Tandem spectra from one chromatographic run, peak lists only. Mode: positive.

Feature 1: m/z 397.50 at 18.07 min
55.054 29
57.070 61
59.061 100
67.054 29
71.086 47
79.059 21
81.077 36
85.108 31
89.066 84
91.059 30
133.086 75
165.091 27
177.112 26
195.123 25
239.149 28
271.154 33
283.175 30
315.180 26

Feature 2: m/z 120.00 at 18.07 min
53.039 30
55.054 63
58.029 27
58.065 43
59.049 100
59.073 27
62.929 25
65.039 68
67.054 72
69.070 33
79.059 54
81.077 67
91.059 68
95.053 35
98.987 50
100.079 61
105.071 24
118.086 26

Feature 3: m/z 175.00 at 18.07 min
53.039 27
55.054 54
62.929 43
63.023 39
65.039 78
67.054 74
79.059 35
81.077 100
83.093 42
91.059 44
95.053 35
95.090 28
121.028 47
121.039 27
135.044 33
138.993 27
149.023 86
163.039 59

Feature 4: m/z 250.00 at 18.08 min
55.054 80
57.070 80
67.054 52
69.070 90
71.086 50
81.077 82
83.093 100
91.059 33
95.090 48
97.104 73
100.079 32
109.101 42
113.034 36
121.101 34
123.117 29
135.117 37
242.247 91
244.093 32

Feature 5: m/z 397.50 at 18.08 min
55.054 32
57.070 67
59.061 100
67.054 39
71.085 55
81.077 53
85.108 34
89.066 96
91.059 35
123.117 24
133.086 94
165.091 33
177.112 34
195.122 29
239.149 39
271.154 49
283.175 42
315.180 36

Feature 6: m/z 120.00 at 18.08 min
53.039 32
55.054 64
58.029 27
58.065 43
59.049 100
59.073 31
65.039 71
67.054 78
69.070 30
79.059 69
81.077 91
91.059 67
95.053 35
98.987 48
100.079 62
105.046 23
105.071 29
118.086 24

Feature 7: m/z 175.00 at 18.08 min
53.039 20
55.054 42
62.929 32
63.023 28
65.039 49
67.054 64
79.059 27
81.077 100
83.093 30
91.059 33
93.074 20
95.053 25
95.090 20
121.028 32
135.044 22
138.993 27
149.023 57
163.039 39

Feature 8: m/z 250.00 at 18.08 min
55.054 64
57.070 70
67.054 51
69.070 67
69.992 24
71.085 38
81.077 76
83.093 69
91.059 30
95.090 38
97.104 53
109.101 33
113.034 32
121.101 28
123.117 27
135.117 29
242.247 100
244.092 29

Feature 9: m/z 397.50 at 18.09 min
55.054 29
57.070 64
59.061 100
67.054 36
71.086 51
81.077 56
85.108 33
89.066 91
91.059 32
123.117 25
133.086 84
165.091 32
177.112 30
195.123 27
239.149 36
271.154 49
283.175 38
315.180 37

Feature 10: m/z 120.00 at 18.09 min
50.015 29
51.023 26
53.039 29
55.055 65
58.029 27
58.065 41
59.049 100
59.073 25
65.039 60
67.054 78
69.070 32
79.059 68
81.077 94
91.059 67
95.053 31
98.988 39
100.079 52
105.071 25

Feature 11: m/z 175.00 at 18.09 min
53.039 17
55.054 41
62.929 18
63.023 22
65.039 45
67.054 66
79.059 26
81.077 100
83.093 28
91.059 31
93.074 18
95.053 22
95.090 19
121.028 29
135.044 19
138.993 24
149.023 53
163.039 36

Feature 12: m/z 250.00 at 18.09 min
55.054 56
57.070 54
67.054 51
69.070 48
69.992 25
71.086 34
79.059 25
81.077 80
83.093 58
91.059 33
95.090 36
97.104 47
109.101 34
113.034 31
121.101 23
123.117 28
242.247 100
244.093 31

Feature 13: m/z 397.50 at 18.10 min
55.054 32
57.070 70
59.061 100
67.054 44
71.086 53
81.077 62
85.108 33
89.066 96
91.059 32
133.086 87
165.091 32
168.138 28
171.138 28
177.112 33
239.149 36
271.154 48
283.175 42
315.180 38

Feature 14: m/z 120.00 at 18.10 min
53.039 32
55.054 59
58.029 25
58.065 43
59.049 92
59.073 30
65.039 64
67.054 79
69.070 33
79.059 72
81.077 100
91.059 65
95.053 34
98.987 45
100.079 58
105.046 23
105.071 29
118.086 24

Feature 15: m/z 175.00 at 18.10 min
53.039 17
55.054 37
57.070 18
62.929 19
63.023 23
65.039 44
67.054 62
79.059 23
81.077 100
83.093 24
91.059 31
95.053 21
95.090 19
121.028 27
135.044 18
138.993 21
149.023 47
163.039 31

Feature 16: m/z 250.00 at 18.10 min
55.054 50
57.070 56
67.054 50
69.070 48
69.992 25
71.085 36
79.059 24
81.077 77
83.093 56
91.059 29
95.090 33
97.104 35
109.101 34
113.034 32
123.117 26
168.138 24
242.247 100
244.092 29

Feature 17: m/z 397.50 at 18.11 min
55.054 30
57.070 68
59.061 100
67.054 41
71.086 54
81.077 61
85.108 32
89.066 97
91.059 33
133.086 93
165.091 29
171.138 32
177.112 33
195.123 29
239.149 36
271.154 48
283.175 44
315.180 36

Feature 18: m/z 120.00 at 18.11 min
50.015 22
51.023 23
53.039 24
55.054 55
58.065 38
59.049 100
59.073 27
65.039 57
67.054 67
69.070 26
79.059 62
81.077 84
91.059 62
95.053 26
98.987 36
100.079 44
105.071 24
118.086 23

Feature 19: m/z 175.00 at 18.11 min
55.054 43
63.023 27
65.039 52
67.054 63
69.070 22
79.059 28
81.077 100
83.093 29
91.059 34
93.074 23
95.053 25
95.090 25
107.087 24
109.101 23
121.028 28
138.993 32
149.023 54
163.039 38

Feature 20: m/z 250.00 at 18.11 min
55.054 53
57.070 54
67.054 55
69.070 49
69.992 30
71.086 34
79.059 28
81.077 82
83.093 54
91.059 40
95.090 36
97.104 36
109.101 35
113.034 40
123.117 31
168.138 30
242.247 100
244.092 38

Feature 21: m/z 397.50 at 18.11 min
55.054 34
57.070 74
59.061 99
67.054 43
71.086 56
81.077 61
85.108 31
89.066 100
91.059 34
123.117 26
133.086 89
171.138 30
177.112 34
195.123 27
239.149 36
271.154 41
283.175 43
315.180 32

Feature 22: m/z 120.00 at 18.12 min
53.039 25
55.055 48
58.029 20
58.065 32
59.049 100
59.073 23
60.045 20
65.039 51
67.054 57
69.070 27
79.059 53
81.077 67
91.059 56
95.053 25
98.987 36
100.079 47
105.071 22
118.086 18

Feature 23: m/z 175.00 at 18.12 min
55.054 47
65.039 57
67.054 65
69.070 39
79.059 36
81.077 100
83.093 40
91.059 44
93.074 45
95.053 30
95.090 48
107.087 51
109.101 52
121.101 50
135.117 49
138.993 40
149.023 54
163.039 38

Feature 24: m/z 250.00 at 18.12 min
55.054 68
57.070 63
67.054 66
69.070 51
69.992 42
71.086 40
79.059 40
81.077 95
83.093 51
91.059 55
95.090 43
97.104 36
109.101 40
113.034 59
123.117 37
191.179 97
242.247 100
244.093 49

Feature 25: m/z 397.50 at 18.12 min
55.054 30
57.070 67
59.061 96
67.054 39
71.085 51
81.077 56
85.108 32
89.066 100
91.059 31
133.086 90
165.091 25
171.138 24
177.112 32
195.123 28
239.149 38
271.154 36
283.175 44
315.180 26

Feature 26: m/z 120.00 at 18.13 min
51.023 19
53.039 27
55.054 52
58.029 26
58.065 29
59.049 100
59.073 21
65.039 55
67.054 64
69.070 27
79.059 57
81.077 65
91.059 59
95.053 28
98.987 32
100.079 50
105.046 20
105.071 23

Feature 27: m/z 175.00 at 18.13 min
53.039 31
55.054 55
65.039 73
67.054 65
69.070 74
79.059 51
81.077 95
83.093 44
91.059 66
93.074 78
95.053 36
95.090 84
107.087 84
109.101 87
121.101 100
135.117 99
149.023 49
149.132 51

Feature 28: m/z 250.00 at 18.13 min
55.054 28
57.070 24
67.054 30
69.070 20
69.992 18
71.086 17
79.059 18
81.077 43
83.093 18
91.059 26
95.090 22
109.101 20
113.034 23
149.023 15
191.179 100
192.183 16
242.247 29
244.093 22

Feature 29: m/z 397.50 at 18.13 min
55.055 28
57.070 63
59.061 86
67.054 35
71.086 50
81.077 48
85.108 32
89.066 100
91.059 26
133.086 90
165.091 25
177.112 34
195.123 31
239.149 37
271.154 33
283.175 42
315.180 28
329.245 29

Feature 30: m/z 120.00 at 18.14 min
53.039 28
55.055 63
58.029 26
58.065 38
59.049 100
59.073 26
65.039 64
67.054 66
69.070 33
79.059 63
81.077 70
91.059 69
93.074 28
95.053 33
98.987 38
100.079 51
105.071 28
118.086 22

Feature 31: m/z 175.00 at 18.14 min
53.039 25
55.054 42
65.039 51
67.054 47
69.070 68
79.059 40
81.077 60
83.093 37
91.059 54
93.074 76
95.053 25
95.090 80
107.087 87
109.101 88
121.101 100
135.117 100
149.023 29
149.132 48

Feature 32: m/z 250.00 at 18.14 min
55.054 22
57.070 15
67.054 21
69.070 13
69.992 11
79.059 14
81.077 28
83.093 10
91.059 20
93.074 10
95.090 16
109.101 14
113.034 15
149.023 9
191.179 100
192.183 15
242.247 15
244.093 14

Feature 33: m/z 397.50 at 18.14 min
55.054 26
57.070 65
59.061 95
67.054 30
71.086 47
81.077 40
85.108 33
89.066 100
91.059 26
133.086 95
165.091 27
177.112 32
195.123 30
239.149 34
271.154 36
283.175 43
315.180 29
329.245 35

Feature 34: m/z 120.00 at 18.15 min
50.015 25
53.039 25
55.054 53
58.065 32
59.049 100
59.073 22
65.039 61
67.054 60
69.070 29
79.059 56
81.077 63
91.059 72
93.074 28
95.053 32
98.987 33
100.079 49
105.046 21
105.071 26

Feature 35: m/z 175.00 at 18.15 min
53.039 23
55.054 39
65.039 47
67.054 41
69.070 67
79.059 38
81.077 49
83.093 35
91.059 52
93.074 71
95.053 27
95.090 79
107.087 86
109.101 83
121.101 99
135.117 100
149.023 25
149.132 51

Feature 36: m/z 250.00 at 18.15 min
55.054 18
57.070 11
67.054 18
69.070 9
69.992 11
79.059 13
81.077 22
91.059 17
93.074 9
95.090 14
109.101 12
113.034 13
135.117 8
191.179 100
192.183 15
200.066 8
242.247 9
244.092 12

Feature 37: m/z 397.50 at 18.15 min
55.054 25
57.070 64
59.061 82
67.054 29
71.086 46
81.077 37
85.108 30
89.066 100
91.059 26
133.086 93
165.091 29
177.112 33
195.123 28
239.149 35
271.154 40
283.175 40
315.180 33
329.245 44

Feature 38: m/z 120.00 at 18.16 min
53.039 27
55.054 56
58.029 26
58.065 32
59.049 100
59.073 25
65.039 54
67.054 62
69.070 26
79.059 56
81.077 54
91.059 67
93.074 27
95.053 34
98.987 32
100.079 52
105.046 22
105.071 27

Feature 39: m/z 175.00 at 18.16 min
53.039 25
55.054 40
65.039 48
67.054 41
69.070 67
79.059 41
81.077 52
83.093 39
91.059 52
93.074 72
95.053 28
95.090 79
107.087 87
109.101 87
121.101 100
135.117 100
149.023 29
149.132 55

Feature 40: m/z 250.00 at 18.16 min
55.054 18
57.070 13
67.054 17
69.992 12
71.086 9
79.059 14
81.077 20
89.066 9
91.059 19
93.074 9
95.090 15
109.101 12
113.034 15
149.023 10
191.179 100
192.183 15
200.066 9
244.092 14

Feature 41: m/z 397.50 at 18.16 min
55.054 20
57.070 57
59.061 63
67.054 23
71.086 43
81.077 29
85.108 30
89.066 100
91.059 22
133.086 89
165.091 28
177.112 30
195.123 21
239.149 26
271.154 36
283.175 33
315.180 32
329.245 33

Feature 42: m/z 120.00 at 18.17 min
53.039 31
55.054 66
58.029 28
58.065 46
59.049 100
59.073 34
65.039 66
67.054 71
69.070 34
79.059 58
81.077 68
91.059 80
93.074 28
95.053 39
98.987 42
100.079 58
105.046 29
105.071 29

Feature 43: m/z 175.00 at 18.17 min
55.054 41
65.039 52
67.054 44
69.070 65
79.059 41
81.077 56
83.093 39
91.059 55
93.074 74
95.053 30
95.090 79
107.087 83
109.101 86
121.101 99
135.117 100
138.993 31
149.023 35
149.132 53

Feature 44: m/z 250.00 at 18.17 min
55.054 21
57.070 19
67.054 20
69.992 17
71.085 12
79.059 16
81.077 25
89.066 15
91.059 21
93.074 12
95.090 17
109.101 14
113.034 21
149.023 12
191.179 100
192.183 16
200.066 13
244.092 18

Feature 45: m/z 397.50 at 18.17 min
57.070 54
59.061 57
67.054 18
71.085 38
81.077 23
85.108 29
89.066 100
91.059 19
121.065 17
133.086 84
165.091 24
177.112 28
195.123 21
239.149 25
271.154 30
283.175 28
315.180 30
329.245 25

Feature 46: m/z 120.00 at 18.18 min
50.015 22
53.039 26
55.054 48
58.029 21
58.065 36
59.049 100
59.073 25
65.039 50
67.054 54
69.070 25
79.059 43
81.077 43
91.059 57
95.053 30
98.987 32
100.079 43
105.046 20
105.071 21

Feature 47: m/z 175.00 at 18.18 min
55.054 48
65.039 60
67.054 52
69.070 68
79.059 45
81.077 66
83.093 47
91.059 57
93.074 73
95.053 36
95.090 83
107.087 87
109.101 90
121.101 100
135.117 98
138.993 46
149.023 46
149.132 50

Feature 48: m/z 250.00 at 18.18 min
55.054 21
57.070 24
67.054 21
69.992 23
71.085 15
79.059 16
81.077 27
89.066 21
91.059 23
95.090 18
109.101 18
113.034 27
149.023 16
191.179 100
192.183 16
200.066 18
242.247 17
244.092 27

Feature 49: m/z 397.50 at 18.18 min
55.054 16
57.070 47
59.061 54
67.054 15
71.086 36
81.077 18
85.108 26
89.066 100
91.059 18
133.086 79
165.091 20
177.112 26
195.123 18
239.149 24
271.154 29
283.175 27
315.180 25
329.245 15

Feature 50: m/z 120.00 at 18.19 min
50.015 23
51.023 21
53.039 27
55.054 54
58.029 29
58.065 38
59.049 100
59.073 26
65.039 56
67.054 55
69.070 24
79.059 46
81.077 40
91.059 59
95.053 30
98.987 35
100.079 59
105.071 21

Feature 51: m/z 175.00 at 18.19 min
55.054 55
65.039 77
67.054 56
69.070 71
79.059 53
81.077 70
83.093 53
91.059 69
93.074 78
95.053 39
95.090 85
107.087 92
109.101 88
121.101 100
135.117 96
149.023 65
149.132 51
163.039 42

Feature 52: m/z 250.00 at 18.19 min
55.054 25
57.070 30
67.054 27
69.992 29
71.085 19
79.059 19
81.077 31
89.066 23
91.059 28
95.090 22
109.101 20
113.034 37
149.023 20
182.056 18
191.179 100
200.066 25
242.247 36
244.092 37

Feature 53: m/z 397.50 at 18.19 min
55.054 16
57.070 49
59.061 58
67.054 14
71.085 33
81.077 16
85.108 25
89.066 100
91.059 15
133.086 72
165.091 17
177.112 24
195.123 17
239.149 20
271.154 24
283.175 24
315.180 21
329.245 12

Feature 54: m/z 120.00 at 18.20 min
53.039 28
55.054 47
58.029 26
58.065 40
59.049 100
59.073 26
65.039 54
67.054 51
69.070 27
79.059 41
81.077 39
91.059 56
95.053 30
98.987 39
100.079 55
105.046 20
105.071 21
118.086 21

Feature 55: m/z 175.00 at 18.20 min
55.054 63
62.929 49
65.039 79
67.054 60
69.070 76
79.059 54
81.077 78
83.093 56
91.059 72
93.074 87
95.090 90
107.087 98
109.101 92
121.101 96
135.117 100
138.993 55
149.023 70
163.039 51

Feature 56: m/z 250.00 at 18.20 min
55.054 31
57.070 35
67.054 31
69.992 38
71.085 22
79.059 23
81.077 36
89.066 25
91.059 35
95.090 25
109.101 24
113.034 46
149.023 25
182.056 23
191.179 100
200.066 28
242.247 53
244.092 44

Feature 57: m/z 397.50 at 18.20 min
55.054 17
57.070 48
59.061 61
67.054 15
71.086 35
81.077 20
85.108 26
89.066 100
91.059 18
121.065 14
133.086 78
165.091 19
177.112 25
195.123 19
239.149 24
271.154 25
283.175 26
315.180 23

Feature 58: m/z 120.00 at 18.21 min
53.039 22
55.054 45
58.029 20
58.065 34
59.049 100
59.073 24
65.039 45
67.054 46
69.070 25
79.059 39
81.077 35
91.059 47
95.053 24
98.987 34
100.079 44
105.046 17
105.071 17
118.086 19

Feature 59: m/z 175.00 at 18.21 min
55.054 55
65.039 83
67.054 51
69.070 70
79.059 51
81.077 67
83.093 52
91.059 70
93.074 77
95.090 84
107.087 89
109.101 83
121.101 100
135.117 91
138.993 45
149.023 68
149.132 46
163.039 44

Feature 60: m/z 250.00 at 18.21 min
55.054 25
57.070 31
67.054 27
69.992 34
71.085 19
79.059 20
81.077 32
89.066 20
91.059 33
95.090 24
109.101 24
113.034 39
149.023 24
182.056 21
191.179 100
200.066 24
242.247 53
244.092 40

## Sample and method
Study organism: Air samples (PM2.5)
MS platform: Q Exactive HF-X
Extract: water (water-soluble organic compounds)
Material: PM2.5 air particulate
Title: MCOH LC-Orbitrap HRMS ESI+ WSOC Dataset
Keywords: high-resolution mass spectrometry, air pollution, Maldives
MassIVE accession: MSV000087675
